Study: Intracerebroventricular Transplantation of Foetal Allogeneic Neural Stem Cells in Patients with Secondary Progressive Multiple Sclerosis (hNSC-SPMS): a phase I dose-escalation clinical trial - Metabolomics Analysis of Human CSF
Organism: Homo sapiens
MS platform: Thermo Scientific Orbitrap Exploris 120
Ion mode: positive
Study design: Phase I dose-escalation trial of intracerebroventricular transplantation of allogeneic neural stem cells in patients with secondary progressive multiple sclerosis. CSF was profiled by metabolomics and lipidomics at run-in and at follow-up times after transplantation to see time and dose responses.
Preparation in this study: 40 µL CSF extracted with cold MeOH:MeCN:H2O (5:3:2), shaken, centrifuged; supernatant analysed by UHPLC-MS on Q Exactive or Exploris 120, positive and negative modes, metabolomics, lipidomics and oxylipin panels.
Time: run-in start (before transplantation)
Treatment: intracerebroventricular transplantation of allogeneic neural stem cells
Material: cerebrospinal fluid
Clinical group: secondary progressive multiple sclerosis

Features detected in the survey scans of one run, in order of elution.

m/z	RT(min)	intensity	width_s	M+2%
169.0947	0.65	3.3e5	2	-
106.9508	0.65	3.3e5	1	-
707.1694	0.65	2.8e5	4	-
321.2401	0.65	2.3e5	3	-
291.1931	0.65	2.0e5	3	-
195.0628	0.65	1.4e5	2	-
319.2244	0.65	1.4e5	3	-
541.1211	0.65	9.6e4	3	-
202.2277	0.65	8.8e4	4	-
205.1547	0.66	5.2e5	3	-
183.1103	0.66	1.8e5	1	-
383.2041	0.66	1.5e5	3	-
150.9323	0.66	5.8e5	1	-
179.0902	0.66	1.1e5	2	-
98.9190	0.67	6.8e5	1	-
554.6459	0.67	6.7e5	1	-
340.7822	0.67	6.6e5	1	-
456.6996	0.67	6.6e5	1	-
562.6340	0.67	5.1e5	1	-
280.8266	0.67	4.7e5	1	-
338.7851	0.67	4.3e5	1	-
708.1702	0.67	1.8e5	4	-
501.0867	0.67	8.1e4	1	-
225.0345	0.67	7.2e5	2	-
366.9131	0.67	7.0e5	2	-
504.6295	0.67	6.8e5	1	-
564.5851	0.67	6.0e5	1	-
424.8718	0.67	5.8e5	1	-
308.9546	0.67	5.7e5	2	-
450.6647	0.67	5.7e5	1	-
378.7291	0.67	5.4e5	1	-
332.7505	0.67	5.4e5	1	-
508.6234	0.67	5.4e5	1	-
386.7148	0.67	5.2e5	1	-
566.5822	0.67	5.1e5	1	-
274.7918	0.67	5.1e5	1	-
328.7562	0.67	4.8e5	1	-
214.8360	0.67	4.5e5	1	-
444.6735	0.67	4.5e5	1	-
622.5437	0.67	4.4e5	1	-
212.8390	0.67	4.2e5	2	-
504.8717	0.67	4.1e5	1	-
540.7893	0.67	4.0e5	1	-
316.9863	0.67	3.4e5	2	-
142.9006	0.67	3.4e5	1	-
598.7477	0.67	3.0e5	1	-
426.8690	0.67	2.7e5	1	-
496.6438	0.67	2.6e5	1	-
259.0277	0.67	1.7e5	2	-
320.7706	0.67	1.6e5	1	-
98.9201	0.67	1.5e5	1	-
374.9451	0.67	1.2e5	1	-
151.0478	0.68	7.1e5	1	-
786.6329	0.68	7.1e5	1	-
844.5916	0.68	7.1e5	1	-
672.7130	0.68	7.1e5	1	-
364.9162	0.68	7.0e5	2	-
306.9575	0.68	6.9e5	2	-
728.6747	0.68	6.0e5	1	-
152.0318	0.68	5.8e5	1	-
614.7543	0.68	4.9e5	1	-
842.5941	0.68	4.9e5	1	-
482.8304	0.68	4.9e5	2	-
422.8749	0.68	4.8e5	1	-
726.6773	0.68	4.8e5	1	-
788.6302	0.68	4.7e5	1	-
666.7218	0.68	4.5e5	1	-
156.0767	0.68	4.3e5	1	-
788.4339	0.68	4.0e5	1	-
784.6357	0.68	3.6e5	1	-
185.0323	0.68	3.5e5	1	-
250.9960	0.68	3.4e5	1	-
796.4198	0.68	3.3e5	1	-
542.7862	0.68	3.2e5	1	-
484.8276	0.68	3.0e5	1	-
480.8334	0.68	2.9e5	1	-
502.8747	0.68	2.7e5	1	-
600.7456	0.68	2.7e5	1	-
328.9987	0.68	2.6e5	1	-
658.7035	0.68	2.4e5	1	-
368.9101	0.68	2.3e5	1	-
170.9698	0.68	2.2e5	1	-
684.6932	0.68	1.5e5	2	-
120.0656	0.68	6.7e5	1	-
322.9639	0.68	6.2e5	1	-
550.8045	0.68	5.4e5	1	-
730.6714	0.68	5.4e5	1	-
145.0489	0.68	5.2e5	1	-
608.7631	0.68	4.7e5	1	-
436.8840	0.68	4.3e5	1	-
90.0550	0.68	4.1e5	1	-
510.8166	0.68	3.9e5	1	-
164.0293	0.68	3.4e5	2	-
556.7954	0.68	3.4e5	1	-
263.0082	0.68	3.3e5	1	-
674.7096	0.68	2.6e5	1	-
378.9435	0.68	9.4e4	1	-
616.9476	0.69	4.6e5	1	-
501.0302	0.69	4.5e5	1	-
228.1224	0.69	4.3e5	1	-
211.0188	0.69	3.9e5	1	-
614.9506	0.69	2.8e5	1	-
117.0547	0.69	2.3e5	2	-
263.0267	0.69	2.2e5	1	-
429.0623	0.69	2.1e5	1	-
87.0805	0.69	2.0e5	1	-
103.0392	0.69	2.0e5	1	-
276.1189	0.69	1.9e5	1	-
238.9669	0.69	6.2e5	1	-
354.0771	0.69	5.6e5	1	-
249.1557	0.69	4.7e5	1	-
127.0391	0.69	4.4e5	67	-
233.0631	0.69	3.4e5	2	-
292.1027	0.69	3.0e5	2	-
231.1451	0.69	2.8e5	1	-
412.0358	0.69	2.5e5	1	-
162.9978	0.69	1.7e5	1	-
87.0442	0.69	1.6e5	1	-
99.0442	0.69	1.6e5	1	-
163.0602	0.69	1.3e5	4	-
310.1132	0.70	6.8e5	2	-
296.9256	0.70	4.3e5	1	-
170.0326	0.70	2.6e5	1	-
245.1356	0.70	2.1e5	1	-
133.0738	0.70	2.1e5	1	-
277.0893	0.70	1.3e5	2	-
406.1321	0.70	1.2e5	2	-
83.0217	0.70	8.7e4	1	-
111.0442	0.70	5.9e4	2	-
187.0576	0.70	4.8e5	1	-
235.0788	0.70	2.3e5	2	-
131.1180	0.70	2.2e5	1	-
129.0548	0.70	1.7e5	2	-
579.1713	0.70	1.3e5	2	-
150.9978	0.70	1.0e5	2	-
220.0692	0.70	1.0e5	1	-
601.2088	0.70	9.2e4	1	-
225.0604	0.70	8.4e4	64	-
505.1527	0.70	8.4e4	2	-
261.1444	0.71	6.8e5	1	-
212.1029	0.71	6.8e5	1	-
276.1441	0.71	6.7e5	1	-
233.1132	0.71	6.6e5	1	-
257.0744	0.71	6.3e5	1	-
278.1246	0.71	6.1e5	1	-
252.9721	0.71	6.0e5	1	-
165.0546	0.71	5.6e5	1	-
157.0972	0.71	5.0e5	1	-
256.0928	0.71	4.8e5	1	-
217.1294	0.71	4.7e5	1	-
153.0407	0.71	4.4e5	1	-
224.1281	0.71	4.3e5	1	-
153.0658	0.71	4.2e5	1	-
295.0595	0.71	4.1e5	1	-
173.0420	0.71	3.9e5	1	-
291.0699	0.71	3.6e5	1	-
417.0615	0.71	3.5e5	1	-
183.0851	0.71	3.5e5	2	-
152.0473	0.71	3.4e5	1	-
194.1175	0.71	3.4e5	1	-
232.1543	0.71	3.1e5	1	-
111.0555	0.71	2.9e5	1	-
349.0617	0.71	2.6e5	1	-
144.1019	0.71	2.6e5	1	-
116.0707	0.71	2.5e5	2	-
143.0815	0.71	2.5e5	1	-
189.0733	0.71	2.5e5	1	-
115.0504	0.71	2.3e5	1	-
144.9822	0.71	2.1e5	1	-
176.1281	0.71	1.9e5	1	-
102.1279	0.71	1.8e5	1	-
158.1176	0.71	1.7e5	1	-
226.0686	0.71	1.6e5	1	-
188.1281	0.71	1.6e5	1	-
186.0760	0.71	1.6e5	2	-
186.1124	0.71	1.6e5	1	-
192.0243	0.71	1.5e5	2	-
106.0501	0.71	1.5e5	1	-
113.0348	0.71	1.4e5	1	-
273.0482	0.71	1.2e5	2	-
125.0710	0.71	1.1e5	1	-
168.0643	0.71	1.1e5	2	-
133.0496	0.71	1.1e5	2	-
147.0653	0.71	1.0e5	2	-
218.9876	0.71	1.0e5	1	-
189.0384	0.71	9.5e4	2	-
158.0811	0.71	9.2e4	2	-
190.0710	0.71	7.4e4	2	-
158.1539	0.71	7.1e4	4	-
173.1283	0.71	6.8e4	1	-
224.0669	0.71	6.1e4	4	-
148.0427	0.71	5.9e5	1	-
72.0807	0.71	5.0e5	1	-
181.0528	0.71	4.4e5	1	-
102.0551	0.71	2.4e5	5	-
94.0653	0.71	2.1e5	1	-
175.0478	0.71	2.0e5	1	-
260.1062	0.71	1.8e5	1	-
263.0163	0.71	1.8e5	2	-
148.9821	0.71	1.7e5	1	-
269.2111	0.71	1.6e5	68	-
277.0320	0.71	1.6e5	1	-
175.0016	0.71	1.5e5	1	-
173.0786	0.71	1.3e5	2	-
146.0812	0.71	1.2e5	3	-
143.0339	0.71	1.2e5	3	-
108.0809	0.71	1.1e5	1	-
152.0706	0.71	8.6e4	1	-
259.1540	0.71	6.7e4	62	-
175.0899	0.71	6.3e4	67	-
250.0379	0.71	5.7e5	1	-
135.0029	0.71	4.5e5	2	-
217.1046	0.71	4.2e5	2	-
271.2268	0.71	3.6e5	68	-
242.9823	0.71	2.4e5	1	-
299.2581	0.71	2.0e5	68	-
272.0200	0.71	1.6e5	1	-
128.0707	0.71	1.3e5	5	-
86.0601	0.71	1.1e5	2	-
124.0394	0.71	1.0e5	2	-
521.1356	0.71	6.7e4	67	-
195.0876	0.71	6.5e4	67	-
668.1774	0.71	6.0e4	65	-
329.1596	0.72	6.2e5	68	-
219.0265	0.72	5.1e5	2	-
82.9450	0.72	4.3e5	3	-
132.9873	0.72	3.1e5	1	-
519.1391	0.72	2.7e5	68	-
593.1580	0.72	1.6e5	68	-
273.0969	0.72	9.9e4	67	-
233.9821	0.72	9.8e4	2	-
285.2424	0.72	9.1e4	65	-
479.1426	0.72	6.8e4	9	-
195.1227	0.72	6.6e4	2	-
344.2149	0.72	6.4e4	66	-
185.0807	0.72	5.3e4	5	-
156.0421	0.72	5.1e4	2	-
310.8757	0.72	4.5e4	1	-
235.2056	0.72	4.3e4	5	-
231.0838	0.72	4.0e4	1	-
256.8207	0.72	3.6e5	4	-
477.1464	0.72	2.7e5	11	-
446.1197	0.72	1.8e5	68	-
494.8428	0.72	1.6e5	2	-
492.8458	0.72	9.7e4	2	-
230.0213	0.72	7.0e4	2	-
221.0422	0.72	5.4e4	1	-
373.0249	0.72	5.2e4	1	-
199.1805	0.72	4.5e4	65	-
575.1055	0.72	4.4e4	2	-
265.9980	0.73	1.5e5	2	-
314.7794	0.73	1.4e5	5	-
374.7350	0.73	1.0e5	5	-
667.1770	0.73	9.9e4	68	-
496.8398	0.73	9.6e4	2	-
441.1885	0.73	7.4e4	3	-
430.6967	0.73	7.1e4	5	-
220.1179	0.73	6.8e4	2	-
432.6938	0.73	6.6e4	5	-
239.1489	0.73	6.2e4	4	-
370.7409	0.73	6.2e4	4	-
113.0711	0.73	4.8e4	11	-
260.8148	0.73	4.5e4	3	-
372.7380	0.73	1.2e5	5	-
312.7823	0.73	7.9e4	5	-
205.0970	0.73	6.8e4	3	-
188.0705	0.73	5.1e4	3	-
434.6907	0.73	4.1e4	5	-
316.7764	0.74	8.3e4	5	-
582.2074	0.74	7.7e4	3	-
170.9698	0.74	7.5e4	4	-
405.1067	0.74	6.0e4	10	-
491.1620	0.74	4.7e4	6	-
656.2265	0.74	4.5e4	4	-
508.1886	0.74	4.1e4	4	-
376.7321	0.74	4.0e4	5	-
185.1284	0.74	9.5e4	3	-
476.3219	0.75	7.5e4	4	-
478.1462	0.76	8.7e4	11	-
236.9982	0.79	5.6e5	4	-
258.9801	0.79	2.2e5	4	-
316.9388	0.79	1.0e5	4	-
131.9299	0.79	7.3e4	9	-
172.9563	0.80	4.1e5	9	32
149.9404	0.80	6.1e4	10	-
203.9747	0.80	5.3e4	8	-
99.0133	0.80	7.1e4	3	-
90.0084	0.81	5.9e4	1	-
105.5201	0.81	5.4e4	6	-
109.0226	0.81	4.4e4	3	-
82.5372	0.81	6.8e5	58	-
167.0128	0.81	3.9e4	16	-
212.0431	0.82	4.1e4	11	-
94.0452	0.82	2.4e5	5	-
134.0393	0.82	5.3e4	5	-
127.9795	0.83	6.2e4	5	-
175.9546	0.83	6.0e4	9	-
177.0083	0.83	5.9e4	4	-
143.0396	0.83	5.8e4	6	-
73.5318	0.83	1.6e5	6	-
145.9899	0.83	3.9e4	3	-
186.0086	0.84	6.2e4	6	-
158.9977	0.84	6.1e4	5	-
182.0291	0.84	5.4e4	6	-
312.0039	0.85	5.0e4	3	-
173.9774	0.85	4.4e4	5	-
99.0139	0.85	1.2e5	5	-
173.9803	0.85	8.5e4	6	-
90.0085	0.85	6.6e4	3	-
266.8835	0.85	4.6e4	3	-
162.9926	0.85	6.5e4	6	-
106.5203	0.85	4.4e4	10	-
141.0183	0.86	5.4e4	2	-
191.9827	0.86	5.0e4	5	-
270.9774	0.86	4.4e4	4	-
190.9875	0.86	2.3e5	5	-
170.9816	0.87	1.2e5	5	-
214.0035	0.87	8.8e4	6	-
149.9560	0.87	8.6e4	4	-
142.9665	0.88	1.1e5	5	-
186.9926	0.88	1.0e5	15	-
303.8837	0.88	6.8e4	3	-
275.8888	0.88	4.0e4	4	-
128.9509	0.88	1.3e5	13	-
161.9696	0.88	4.3e4	16	-
101.0111	0.88	3.9e4	8	-
184.9855	0.89	2.2e5	59	-
159.9691	0.89	1.7e5	57	-
126.9717	0.89	1.6e5	5	-
185.9833	0.89	1.2e5	55	-
204.1230	0.89	7.9e4	2	-
162.9674	0.89	4.7e4	10	-
143.9590	0.89	4.6e4	17	-
140.9958	0.89	4.4e4	18	-
173.0420	0.89	5.0e5	1	-
186.9562	0.89	1.0e5	3	-
169.9773	0.89	9.6e4	11	-
135.0030	0.89	8.3e4	2	-
115.0504	0.89	7.3e4	4	-
189.0869	0.89	3.9e4	2	-
137.9876	0.89	1.5e5	14	-
133.0496	0.89	6.3e4	8	-
211.0689	0.89	6.2e4	1	-
90.0083	0.90	4.8e4	2	-
150.0584	0.90	7.2e5	1	-
247.1289	0.90	5.0e5	1	-
148.0427	0.90	3.8e5	1	-
275.0087	0.90	1.1e5	2	-
166.0723	0.90	1.1e5	1	-
476.3220	0.90	8.3e4	5	-
224.1281	0.90	7.8e4	6	-
123.0554	0.90	5.2e4	3	-
281.9224	0.90	4.7e4	3	-
202.9875	0.90	4.4e4	2	-
407.0433	0.91	6.1e5	1	-
230.9901	0.91	5.9e5	1	-
175.0237	0.91	5.9e5	1	-
147.0288	0.91	5.9e5	1	-
159.0277	0.91	5.2e5	1	-
233.9821	0.91	4.8e5	2	-
440.9811	0.91	4.2e5	1	-
262.1285	0.91	3.9e5	1	-
193.0343	0.91	3.9e5	1	-
157.0132	0.91	3.7e5	1	-
212.0078	0.91	3.5e5	1	-
241.1547	0.91	2.7e5	1	-
429.0252	0.91	2.6e5	2	-
409.0195	0.91	2.6e5	1	-
313.0643	0.91	2.5e5	1	-
290.9784	0.91	2.5e5	1	-
393.9829	0.91	2.4e5	1	-
140.9872	0.91	2.3e5	3	-
145.5128	0.91	2.2e5	1	-
139.0026	0.91	2.1e5	1	-
291.9761	0.91	1.8e5	1	-
291.0823	0.91	1.7e5	1	-
205.0287	0.91	1.5e5	2	-
129.0526	0.91	1.5e5	1	-
229.1547	0.91	1.4e5	1	-
291.9876	0.91	1.3e5	2	-
307.0240	0.91	1.2e5	1	-
137.5241	0.91	9.7e4	1	-
240.9871	0.91	9.3e4	2	-
125.0711	0.91	8.7e4	2	-
341.2687	0.91	8.3e4	58	-
157.0208	0.91	8.1e4	1	-
251.9926	0.91	8.1e4	2	-
415.9649	0.91	7.7e4	1	-
284.1341	0.91	7.7e4	1	-
285.9848	0.91	7.6e4	1	-
328.9835	0.91	7.4e4	1	-
261.0091	0.91	7.2e4	2	-
338.9857	0.91	7.1e4	1	-
495.9315	0.91	7.1e4	1	-
295.9743	0.91	6.9e4	1	-
256.0302	0.91	6.7e4	1	-
262.9978	0.91	6.5e4	2	-
174.0341	0.91	6.5e4	3	-
374.0975	0.91	6.3e4	21	-
459.9548	0.91	6.1e4	1	-
